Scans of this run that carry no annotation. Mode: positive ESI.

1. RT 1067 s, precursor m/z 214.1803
54.9296 3
56.9606 3
58.0643 3
58.9305 3
65.9587 3
83.0821 3
100.0944 3
116.1064 4
120.0236 19
123.9301 3
130.9737 3
136.0057 5
158.0269 17
165.9443 3
168.9476 13
186.0108 6
186.9585 11
195.9120 17
196.1333 100
197.0952 15
197.9010 11
199.1793 5

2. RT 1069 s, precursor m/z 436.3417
117.9950 2
120.0236 9
166.1599 3
206.7785 2
209.1647 24
210.1488 18
210.1682 12
211.1520 8
226.1914 55
227.1948 28
228.1593 3
274.1629 2
310.2570 4
324.9138 4
326.2811 3
336.2281 80
337.2316 100
391.2849 9
410.8174 2
417.3224 24
418.3260 42

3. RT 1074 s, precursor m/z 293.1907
120.0237 7
123.1169 8
145.0494 5
162.0763 3
166.1225 3
193.1386 100
195.0387 2
196.9532 3
202.1075 38
203.1106 2
206.1462 3
234.1779 7
243.1465 9
247.8751 3
247.8854 4
259.9073 7
274.9308 26
275.8693 7

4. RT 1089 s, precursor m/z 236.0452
120.0237 14
179.1063 3
180.1094 4
190.9891 3
200.1457 3
206.9165 4
209.1637 2
217.8601 3
218.9312 2
227.1756 100

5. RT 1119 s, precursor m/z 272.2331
65.8953 3
65.9121 4
100.0755 4
104.1146 3
114.1278 23
120.0237 28
124.1100 3
126.1290 3
126.8492 3
128.1439 4
157.8685 3
165.8586 3
184.0916 7
210.1473 4
223.1809 12
228.0801 7
228.1237 6
241.1910 8
253.2422 3
254.9311 8
255.1337 17
255.1703 35
255.9122 11
256.1171 9
256.1741 100

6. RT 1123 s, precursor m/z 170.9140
59.9947 3
65.0674 4
73.9231 3
81.0300 4
91.9334 3
93.0883 3
120.0237 20
136.0060 7
152.9035 16
153.0909 4
154.0502 4
158.1088 4
158.9290 3
170.9141 100

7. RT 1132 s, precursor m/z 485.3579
120.0235 6
160.0740 2
162.0932 2
184.1697 18
185.1730 11
197.8083 2
206.9394 2
209.1642 3
211.1310 2
233.2322 2
302.1960 66
303.1996 100
327.1035 2
340.4116 2
343.3073 14
366.3744 2
370.2330 3
375.7527 2
385.2699 3
386.2739 15
416.0739 2
423.3340 4
424.3053 3
425.3093 19
450.3131 4
451.3296 5
468.3537 25
469.3388 14

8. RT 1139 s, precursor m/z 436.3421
116.8717 2
120.0235 9
187.2376 2
209.1649 21
210.1489 17
210.1682 11
211.1525 8
226.1915 42
227.1948 26
228.1600 3
296.1927 2
310.2575 3
323.9215 3
324.9132 3
326.2802 3
336.2281 72
337.2316 100
342.3652 2
375.8364 3
391.2843 12
417.3224 16
418.3257 45

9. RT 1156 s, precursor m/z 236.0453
54.9822 5
65.9262 5
77.0886 5
80.8714 5
92.0953 5
103.9494 5
117.9940 7
120.0238 26
136.0063 7
138.8964 5
155.1079 5
180.1095 7
190.9866 9
206.9168 10
227.1755 100

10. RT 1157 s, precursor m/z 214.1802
72.9746 4
83.9585 4
86.0963 6
99.1033 5
120.0236 24
120.1262 4
136.9385 4
141.1558 4
158.0273 20
168.9478 16
169.9879 5
171.0509 4
186.0113 10
186.9583 15
195.9124 12
196.0950 5
196.1333 100
197.0949 11
197.9010 13
198.0786 8
200.2235 5
205.2575 4

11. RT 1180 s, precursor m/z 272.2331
100.0757 3
114.1278 15
120.0236 22
125.0124 3
125.9785 3
125.9906 3
136.0058 5
164.1205 3
171.9810 3
184.0899 8
210.1492 3
223.1807 7
228.0797 6
228.1235 7
241.1906 8
245.9269 5
254.9318 10
255.0773 6
255.1335 13
255.1700 21
255.9125 14
256.0609 4
256.1185 6
256.1534 4
256.1739 100
260.1282 3

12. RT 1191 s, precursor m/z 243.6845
81.0698 2
100.1122 3
103.0949 2
120.0236 5
123.1169 45
124.1202 3
127.1230 2
128.1071 3
173.1230 10
181.9300 8
184.1700 3
193.1385 100
196.9536 26
197.9611 2
198.9690 3
207.1489 4
209.1650 16
214.9638 4
215.0818 3
215.1517 21
225.1596 17
225.9776 4
226.1439 41
227.1755 13
227.9356 9

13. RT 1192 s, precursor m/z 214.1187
74.9253 4
79.0118 5
86.0964 9
98.9304 4
108.9431 6
114.0912 6
119.9730 4
120.0235 29
136.0059 5
143.0800 4
158.0267 18
158.9185 4
168.9480 12
169.9902 7
172.1803 4
186.0104 12
186.9584 11
189.0889 5
192.1034 5
195.9122 19
195.9471 6
196.0871 6
196.1332 100
197.0948 25
197.9011 6

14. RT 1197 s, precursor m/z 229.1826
50.0531 2
52.9105 2
55.9007 3
58.0645 2
88.0493 3
94.9571 2
100.1122 4
108.0446 5
113.0566 3
120.0235 16
151.0387 5
163.2003 2
170.0664 3
183.0268 2
196.8284 2
203.1188 2
205.8403 2
207.0008 2
209.0559 2
209.1649 27
209.8088 2
211.1717 100

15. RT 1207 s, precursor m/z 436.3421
120.0238 10
166.1597 2
182.1534 3
209.1649 30
210.1489 22
210.1680 10
211.1521 9
226.1915 54
227.1949 26
228.1597 6
229.1631 2
324.9123 3
326.2799 4
335.2453 2
336.2280 96
337.2316 100
417.3223 23
418.3257 45

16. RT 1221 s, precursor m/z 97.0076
60.0427 6
63.0158 6
66.0579 6
78.9970 100
86.9327 7
97.0077 13

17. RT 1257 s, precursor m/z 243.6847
84.0806 2
100.1119 4
117.1388 2
120.0237 6
123.1169 45
124.1201 2
128.1072 3
173.1228 10
181.9303 5
184.1698 4
193.1385 100
196.9536 22
198.9697 3
207.1489 4
209.1649 20
215.1515 15
225.1596 14
225.9776 5
226.1438 35
227.1755 20
227.9357 6

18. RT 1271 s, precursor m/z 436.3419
120.0236 14
120.1213 2
125.8655 2
175.8393 2
209.1649 25
210.1488 15
210.1683 10
211.1525 8
226.1914 39
227.1947 35
228.1594 3
229.1625 2
291.8676 2
298.0947 2
324.9119 4
335.2433 4
336.2280 75
337.2316 100
372.8150 2
375.8370 3
391.2844 4
417.3222 14
418.3259 46

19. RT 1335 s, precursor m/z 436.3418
120.0237 9
166.1591 2
182.1535 2
209.1649 28
210.1489 19
210.1681 13
211.1521 7
226.1914 52
227.1948 28
228.1595 4
309.2532 3
310.2568 4
322.9157 2
325.2958 3
326.2808 4
335.2449 5
336.2281 99
337.2316 100
417.3220 29
417.9146 2
418.3258 43

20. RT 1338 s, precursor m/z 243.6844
81.0699 3
84.0807 3
100.1122 4
108.0444 11
120.0237 6
123.1169 44
124.1202 3
127.1236 2
128.1072 4
136.0755 2
173.1230 10
181.9301 6
184.1697 3
193.1385 100
196.9534 27
197.1649 2
198.9690 3
207.1490 4
209.1649 20
214.9643 3
215.1516 19
225.1597 13
225.9771 5
226.1438 30
227.1756 18
227.9353 5

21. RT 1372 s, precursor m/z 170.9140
53.0602 4
60.9524 3
95.8791 3
120.0237 26
125.0234 3
129.9592 4
152.8636 4
152.9035 14
153.0907 5
154.0502 5
170.9141 100

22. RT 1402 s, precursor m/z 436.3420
120.0237 10
124.1157 2
139.0700 2
156.8871 2
182.1541 2
209.1648 27
210.1492 17
210.1684 14
211.1521 9
214.1816 2
226.1914 41
227.1949 31
228.1595 3
290.0631 3
313.2910 2
322.9165 8
324.9137 6
325.2946 2
326.2815 3
336.2279 73
337.2315 100
360.0726 2
389.8564 3
391.2841 13
407.4010 3
407.7825 3
417.3224 16
418.3256 46

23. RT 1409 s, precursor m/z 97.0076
62.9976 4
66.9308 5
78.9969 100
82.0108 5
84.9282 4
86.9381 5
97.0076 14

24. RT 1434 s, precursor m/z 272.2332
72.9391 2
114.0914 3
114.1277 5
120.0237 14
136.0056 3
184.0908 4
223.1802 3
223.9768 2
228.0796 5
228.1241 2
241.1547 33
245.2062 3
254.9312 6
255.1325 4
255.1703 100
255.9118 6
256.1189 2
256.1542 9
256.1739 25

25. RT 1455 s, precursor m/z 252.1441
77.9181 3
82.9753 2
87.9267 3
104.1070 100
105.1103 93
116.8686 3
119.9744 3
120.0237 13
132.1019 28
133.1053 32
136.0059 6
149.1478 2
162.9453 2
186.1196 3
211.8672 2
218.9411 2
237.9391 6

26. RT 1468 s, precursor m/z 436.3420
120.0236 7
166.1585 2
209.1646 18
210.1490 17
210.1685 11
211.1523 9
226.1914 47
227.1949 26
228.1586 4
299.8915 2
326.2794 3
335.2437 5
336.2282 70
337.2317 100
389.8505 2
391.2850 6
409.0230 2
417.3224 19
418.3257 41

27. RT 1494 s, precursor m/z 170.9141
53.0297 3
88.8635 4
88.8825 4
98.9617 4
111.1295 4
113.8795 5
120.0236 27
120.9375 5
129.9586 6
136.0059 5
152.9034 18
153.0908 6
170.9141 100

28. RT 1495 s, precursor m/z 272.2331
74.8941 2
114.1276 5
120.0236 11
136.0058 3
158.9275 2
165.1958 2
166.9716 3
197.7653 3
209.1638 3
228.0804 6
241.1550 27
254.9311 14
255.1338 6
255.1704 100
255.9130 8
256.1191 4
256.1540 7
256.1741 24
257.8458 2
263.3313 2

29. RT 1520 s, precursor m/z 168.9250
56.0789 6
60.0104 6
64.8894 6
87.0881 6
106.8747 7
120.0236 58
125.9739 17
127.0389 9
146.9217 8
168.9250 100

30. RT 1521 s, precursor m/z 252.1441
80.9268 2
104.1069 100
105.1103 74
120.0237 13
132.1019 29
133.1053 29
224.9323 2
237.1610 2
237.9398 4

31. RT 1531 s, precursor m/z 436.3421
120.0237 8
209.1648 23
210.1490 16
210.1685 10
211.1518 8
226.1913 49
227.1948 27
228.1605 2
290.2774 2
310.2577 2
324.9131 3
335.2434 3
336.2281 70
337.2316 100
391.2816 3
417.3220 21
417.7861 2
418.3257 46

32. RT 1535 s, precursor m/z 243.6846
81.0699 3
100.1121 4
103.0948 4
108.0445 3
117.1387 3
120.0236 8
123.1169 53
124.1201 4
128.1071 3
173.1228 10
181.9298 5
184.1695 3
193.1386 100
196.9535 19
209.1647 14
215.1516 17
225.1598 11
225.9778 3
226.1439 23
227.1755 18
227.9355 6

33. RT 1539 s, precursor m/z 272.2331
120.0237 5
128.1437 3
190.9400 10
226.9276 15
244.9373 3
254.9310 3
255.1704 100

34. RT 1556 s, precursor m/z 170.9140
52.9594 4
58.0531 4
61.0126 5
61.9596 4
69.9497 4
109.8846 5
115.8410 6
120.0236 35
136.0056 7
151.1005 5
152.9034 20
153.1899 4
154.0496 5
157.8047 5
165.1402 5
170.9140 100

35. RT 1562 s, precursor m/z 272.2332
99.8671 3
111.9977 3
114.1275 7
120.0236 27
139.9264 3
143.0836 2
157.0600 3
192.0200 3
195.2113 3
228.0807 5
229.0974 6
229.2546 3
231.0432 3
241.1549 21
241.1904 4
254.9313 10
255.1702 100
255.9121 8
256.1182 4
256.1539 10
256.1740 40
257.9189 5

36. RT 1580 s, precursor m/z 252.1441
104.1070 100
105.1104 67
120.0236 10
132.1020 30
133.1053 24
136.0056 4
208.8400 2
237.9388 4

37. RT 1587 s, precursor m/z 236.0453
56.8895 5
65.0776 5
65.9796 6
87.0935 5
107.1271 6
120.0236 39
126.0259 7
136.0055 8
148.1956 5
165.9381 6
180.1103 9
182.8318 5
190.9870 15
213.1293 6
217.9326 17
227.1755 100
231.0877 6

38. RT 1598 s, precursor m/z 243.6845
81.0696 3
84.0807 2
100.1121 3
103.0945 4
108.0444 2
120.0237 12
123.1169 54
124.1203 4
128.1070 4
173.1227 9
181.9300 3
184.1700 5
193.1386 100
196.9536 13
209.1649 13
215.1516 20
224.9930 2
225.1595 11
225.9777 4
226.1438 21
227.1754 11
227.9353 4

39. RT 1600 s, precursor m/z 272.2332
120.0237 11
128.1435 3
190.9400 8
226.9278 12
255.1704 100

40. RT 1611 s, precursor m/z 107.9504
55.9609 5
62.9739 5
63.0656 4
65.9940 4
80.9095 4
89.9398 100
100.9970 4

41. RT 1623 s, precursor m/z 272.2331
78.8757 2
84.9825 2
85.9875 3
90.9470 3
114.1276 6
120.0237 19
136.0056 3
146.0514 3
146.9283 2
183.8182 2
184.0899 4
200.0928 3
201.1132 2
215.0010 2
223.1809 4
228.0807 5
228.1229 3
228.9239 3
229.0967 4
241.1548 21
246.2954 2
254.9313 6
255.1341 13
255.1703 100
255.9117 8
256.1183 7
256.1539 10
256.1740 37

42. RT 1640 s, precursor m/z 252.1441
57.0016 2
59.9827 2
93.9291 2
104.1070 100
105.1104 66
114.9946 2
120.0236 26
132.1019 31
133.1053 33
136.0055 3
222.2139 2
234.9710 4
237.9393 3

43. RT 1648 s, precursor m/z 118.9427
54.9185 33
57.9466 35
60.0479 35
63.9913 39
74.9528 100
78.0807 35
81.8968 41
91.9990 35
100.9320 86
109.0051 41
116.0147 38

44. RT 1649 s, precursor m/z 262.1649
65.9967 6
120.0237 100
172.8620 29
178.0692 7
181.9510 27
190.0374 9
190.8727 21
200.9169 21
217.0007 23
218.8675 18
218.9272 29
219.8611 9
228.0455 6
234.8859 11
235.0100 7
238.8859 7
239.1542 18
244.1892 8
247.8937 53

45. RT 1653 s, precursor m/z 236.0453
59.9085 7
62.0155 7
63.0119 6
65.9468 7
96.8725 7
120.0236 41
126.8322 7
136.0057 13
139.8626 7
147.9512 7
150.0171 7
162.9029 6
164.0476 9
180.0446 8
180.1100 12
190.9874 21
194.1607 6
194.9046 7
206.9173 13
213.0468 7
213.9618 7
217.8592 19
217.9335 9
218.9727 7
227.1756 100
230.1133 8

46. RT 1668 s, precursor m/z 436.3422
120.0237 4
209.1649 22
210.1490 15
210.1683 11
211.1524 7
226.1914 49
227.1948 21
228.1593 5
308.2693 2
309.2536 3
326.2806 3
335.2442 5
336.2281 100
337.2317 76
417.3223 29
418.3258 36

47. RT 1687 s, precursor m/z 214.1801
78.0802 5
82.0276 5
84.8766 5
87.8844 5
88.9913 5
92.1060 5
120.0236 33
129.9210 6
136.0051 10
145.8593 5
158.0270 41
165.1224 5
165.7930 5
168.9283 5
168.9481 8
174.2034 6
186.0113 9
186.9592 7
195.9122 37
196.0874 7
196.1332 100
197.0708 11
197.0950 26
197.9011 33
202.1857 5
205.0837 11
206.0118 5
212.0376 6

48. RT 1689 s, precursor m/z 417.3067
120.0237 47
127.9386 6
132.9281 5
136.0057 8
166.1891 5
167.0397 6
192.1379 9
202.1075 59
203.1107 61
209.1648 25
210.7850 7
216.1228 35
217.1265 44
219.0131 5
240.2333 5
283.8407 6
292.2705 5
309.2551 17
318.2158 6
318.8961 75
325.8183 6
335.2445 67
336.9063 47
371.2279 13
372.2310 100
377.1504 6
399.0587 13
399.3149 9

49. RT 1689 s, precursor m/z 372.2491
120.0236 10
228.1789 2
246.1893 3
337.2133 3
337.2310 4
338.2156 40
355.2421 100
356.2262 79

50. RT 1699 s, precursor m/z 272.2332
70.0133 2
76.8752 3
105.8815 3
114.1276 6
119.9742 3
120.0236 21
126.1308 3
131.1341 3
136.0056 4
144.8557 3
184.0904 6
185.8839 3
196.1560 3
223.1810 4
228.0789 4
241.1547 19
254.9320 5
255.1702 100
255.9130 6
256.0601 3
256.1341 3
256.1544 28
256.1742 32

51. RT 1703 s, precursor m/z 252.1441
104.1070 100
105.1103 67
119.9740 3
120.0236 16
132.1020 33
133.1053 29
162.9272 2
235.0517 2
237.9393 4

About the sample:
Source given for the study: environmental samples
Instrument: LTQ Orbitrap Velos Pro
Study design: Stream water from hydraulic-fracturing-impacted and unimpacted streams was amended with the biocide DBNPA and incubated in microcosms. The study looks for DBNPA degradation products and brominated by-products over time in biotic and abiotic microcosms.
Material: stream water
Treatment: DBNPA biocide
Time: day 7
Setting: East Elk stream
Microcosm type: biotic
Health: hydraulic fracturing unimpacted
Project: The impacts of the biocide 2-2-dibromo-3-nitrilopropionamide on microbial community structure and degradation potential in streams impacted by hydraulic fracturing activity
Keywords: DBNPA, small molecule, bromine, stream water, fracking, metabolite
